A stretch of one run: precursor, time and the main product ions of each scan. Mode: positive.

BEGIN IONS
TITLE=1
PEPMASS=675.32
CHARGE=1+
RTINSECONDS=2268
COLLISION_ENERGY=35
657.08 5
562.25 4
528.08 100
429.05 22
300.04 3
END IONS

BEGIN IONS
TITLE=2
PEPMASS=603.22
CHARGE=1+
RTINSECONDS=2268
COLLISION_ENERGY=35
586.28 6
585.24 58
557.23 4
429.25 4
411.13 100
394.29 3
393.13 2
323.15 5
297.06 79
279.15 3
251.10 8
250.09 10
249.05 15
232.05 3
187.02 3
END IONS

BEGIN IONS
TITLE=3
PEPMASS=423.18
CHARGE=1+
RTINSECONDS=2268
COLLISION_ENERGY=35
408.27 2
406.14 2
405.22 18
386.31 2
377.20 3
293.16 100
END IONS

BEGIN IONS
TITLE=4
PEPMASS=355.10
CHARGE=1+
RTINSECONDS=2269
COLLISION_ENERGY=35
338.15 2
164.01 100
162.92 79
145.96 4
145.11 3
END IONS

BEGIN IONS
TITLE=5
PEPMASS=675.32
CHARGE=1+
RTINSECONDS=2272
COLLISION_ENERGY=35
657.14 5
562.18 4
528.07 100
429.07 22
299.98 3
END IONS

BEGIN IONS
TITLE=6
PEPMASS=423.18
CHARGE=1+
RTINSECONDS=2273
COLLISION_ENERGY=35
405.12 27
293.16 100
END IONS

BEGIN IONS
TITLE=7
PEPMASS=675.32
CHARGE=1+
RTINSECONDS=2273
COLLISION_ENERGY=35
658.25 9
657.44 2
563.24 3
562.18 2
529.10 100
528.10 52
430.11 20
429.01 17
END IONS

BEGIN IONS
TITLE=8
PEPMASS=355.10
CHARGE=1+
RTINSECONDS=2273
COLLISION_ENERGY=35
163.92 100
162.93 89
145.96 2
144.93 2
END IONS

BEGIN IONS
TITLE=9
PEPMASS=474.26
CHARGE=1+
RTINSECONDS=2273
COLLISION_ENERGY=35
457.26 21
456.29 11
312.16 5
311.33 3
310.24 4
293.23 3
236.06 8
223.03 6
222.01 100
176.95 3
164.95 9
END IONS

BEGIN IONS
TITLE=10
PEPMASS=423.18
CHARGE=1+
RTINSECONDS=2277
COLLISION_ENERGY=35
414.66 2
413.74 2
405.25 30
293.07 100
END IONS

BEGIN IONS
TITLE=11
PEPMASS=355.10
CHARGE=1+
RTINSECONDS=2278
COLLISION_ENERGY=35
163.93 100
162.92 75
145.97 2
144.90 4
END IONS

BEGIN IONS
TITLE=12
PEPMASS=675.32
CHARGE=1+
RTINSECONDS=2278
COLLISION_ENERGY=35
658.16 8
563.18 4
529.11 100
528.16 38
430.11 21
429.06 12
300.00 3
END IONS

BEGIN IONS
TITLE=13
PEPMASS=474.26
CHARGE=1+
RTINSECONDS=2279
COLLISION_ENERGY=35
457.23 24
456.26 12
455.43 4
312.18 4
311.30 3
310.20 4
293.21 5
253.15 3
236.14 6
223.05 5
222.05 100
164.86 8
END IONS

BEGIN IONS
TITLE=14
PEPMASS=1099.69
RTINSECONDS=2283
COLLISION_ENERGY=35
1086.93 46
1085.50 37
1083.74 28
1081.60 27
1080.28 24
1079.44 12
1076.98 100
1073.33 47
1071.40 18
1069.95 17
1067.70 28
1066.64 15
1064.83 15
1059.45 28
1058.74 15
1055.70 26
1054.88 29
1054.04 37
1051.47 15
1050.48 43
1048.12 20
1047.06 15
1043.75 13
1042.94 16
1041.39 13
1031.69 13
1031.06 16
800.48 23
END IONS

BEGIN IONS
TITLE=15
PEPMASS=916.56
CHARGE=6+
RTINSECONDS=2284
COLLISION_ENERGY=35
1289.44 19
1284.48 9
1233.21 26
1232.40 18
1228.17 13
1191.31 7
1117.20 11
1079.91 10
1077.02 100
1076.42 28
1073.38 51
1070.49 10
1069.78 15
1067.69 13
1059.19 9
1054.46 51
1053.84 86
1051.33 21
1050.62 55
1048.60 8
1047.49 18
1046.72 19
1045.15 12
1033.18 9
1031.74 17
1030.75 8
1017.82 12
894.63 21
END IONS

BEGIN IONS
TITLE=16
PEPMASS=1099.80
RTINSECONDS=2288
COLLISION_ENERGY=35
1089.23 30
1087.78 37
1086.92 66
1085.48 72
1084.29 40
1083.48 60
1082.64 49
1081.69 26
1080.38 40
1078.64 25
1076.78 100
1073.63 95
1072.95 28
1071.13 18
1070.07 49
1066.91 33
1066.06 18
1064.31 30
1059.65 28
1058.97 55
1054.12 92
1051.61 26
1050.62 18
1047.19 23
1038.74 25
1036.68 21
1031.65 22
800.61 41
END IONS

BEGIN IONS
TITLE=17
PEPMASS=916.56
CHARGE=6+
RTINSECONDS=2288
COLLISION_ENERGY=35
1289.26 6
1284.64 6
1271.50 7
1256.25 7
1233.26 23
1232.37 12
1228.41 9
1191.51 8
1117.04 6
1077.02 48
1076.33 27
1073.84 13
1073.19 30
1070.07 12
1067.79 9
1064.71 6
1054.19 100
1053.54 12
1050.80 52
1047.52 14
1046.76 10
1045.40 6
1043.82 7
1033.42 12
1031.44 11
1028.01 7
1022.82 7
894.85 9
END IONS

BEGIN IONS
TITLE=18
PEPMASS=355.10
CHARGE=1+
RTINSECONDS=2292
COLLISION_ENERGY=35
162.87 100
144.88 4
END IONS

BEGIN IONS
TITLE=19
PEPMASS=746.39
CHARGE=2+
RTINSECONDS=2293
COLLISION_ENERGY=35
1376.44 42
1247.41 14
1198.23 3
1176.52 9
980.33 100
909.31 28
854.21 2
838.42 5
767.41 8
728.33 2
725.27 6
708.08 3
688.72 40
664.87 4
653.28 3
624.32 5
610.37 4
583.28 15
512.30 43
468.25 4
397.22 11
END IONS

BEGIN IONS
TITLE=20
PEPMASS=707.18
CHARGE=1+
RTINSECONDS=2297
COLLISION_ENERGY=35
514.95 21
514.22 4
497.10 10
323.03 100
295.00 2
END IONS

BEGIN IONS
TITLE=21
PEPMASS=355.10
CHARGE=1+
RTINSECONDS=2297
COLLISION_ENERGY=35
162.93 100
144.98 3
END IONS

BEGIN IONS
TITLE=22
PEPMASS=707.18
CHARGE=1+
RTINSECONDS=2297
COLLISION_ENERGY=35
690.08 24
689.31 21
684.55 4
679.01 9
676.24 7
675.36 11
667.50 5
664.51 7
661.69 8
660.20 7
627.03 5
606.16 6
602.40 6
584.44 7
580.33 7
579.24 5
549.70 5
515.87 46
514.91 56
498.06 13
497.11 5
469.16 5
463.22 7
445.00 13
400.29 11
324.16 49
323.08 100
277.97 4
END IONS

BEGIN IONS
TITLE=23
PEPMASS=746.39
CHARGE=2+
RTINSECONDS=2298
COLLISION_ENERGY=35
1376.39 30
1247.27 10
1198.43 3
1197.49 3
1176.41 10
1036.30 3
980.33 100
909.31 30
849.92 4
838.36 5
767.30 13
729.64 3
728.11 4
725.40 5
706.32 2
688.71 41
664.86 19
654.37 3
653.34 5
624.30 3
610.39 3
588.66 4
583.33 14
512.21 48
509.40 2
468.17 4
437.42 3
397.26 6
END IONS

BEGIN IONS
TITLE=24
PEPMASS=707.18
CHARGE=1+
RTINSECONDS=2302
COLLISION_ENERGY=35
514.82 23
497.02 12
323.05 100
295.01 2
277.11 2
END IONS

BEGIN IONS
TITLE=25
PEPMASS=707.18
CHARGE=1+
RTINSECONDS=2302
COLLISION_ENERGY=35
514.86 39
514.23 3
497.04 14
324.16 4
323.07 100
END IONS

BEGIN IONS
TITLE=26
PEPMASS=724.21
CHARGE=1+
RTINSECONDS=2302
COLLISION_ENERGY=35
714.96 25
708.18 8
706.98 75
706.32 100
704.98 17
702.57 11
680.84 9
677.61 7
675.46 13
654.69 14
651.69 9
642.13 7
612.19 7
608.06 6
601.67 11
597.30 6
574.73 6
547.21 5
530.27 5
513.44 7
495.15 6
487.35 8
474.73 6
468.49 6
460.37 6
406.47 6
323.11 8
293.04 5
END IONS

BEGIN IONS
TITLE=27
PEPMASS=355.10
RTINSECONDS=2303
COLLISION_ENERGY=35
162.93 100
144.89 3
END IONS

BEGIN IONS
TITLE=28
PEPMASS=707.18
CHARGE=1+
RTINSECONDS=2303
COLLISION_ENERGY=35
697.55 33
691.28 40
690.33 16
688.66 8
666.41 11
663.17 7
641.48 6
630.95 9
627.68 34
619.07 6
613.11 10
579.07 7
562.21 17
553.72 8
544.79 7
516.81 35
499.18 10
498.40 8
496.92 10
432.17 9
400.29 9
343.01 6
325.11 56
324.15 100
323.16 44
319.24 6
307.27 8
251.06 6
END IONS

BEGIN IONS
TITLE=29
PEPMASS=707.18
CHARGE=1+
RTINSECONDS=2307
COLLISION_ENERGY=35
514.95 20
514.26 5
497.11 12
323.07 100
295.05 2
END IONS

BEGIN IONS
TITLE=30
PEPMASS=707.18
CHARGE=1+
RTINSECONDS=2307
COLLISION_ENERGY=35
514.76 38
497.05 13
323.06 100
END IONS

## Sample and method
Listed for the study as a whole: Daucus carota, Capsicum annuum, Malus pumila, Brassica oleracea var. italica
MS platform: LTQ-FT (Thermo Fisher Scientific)
Run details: isolate: KDRI2022_SE62_KP006; tissue: fruit; organism: Solanum melongena
Dataset: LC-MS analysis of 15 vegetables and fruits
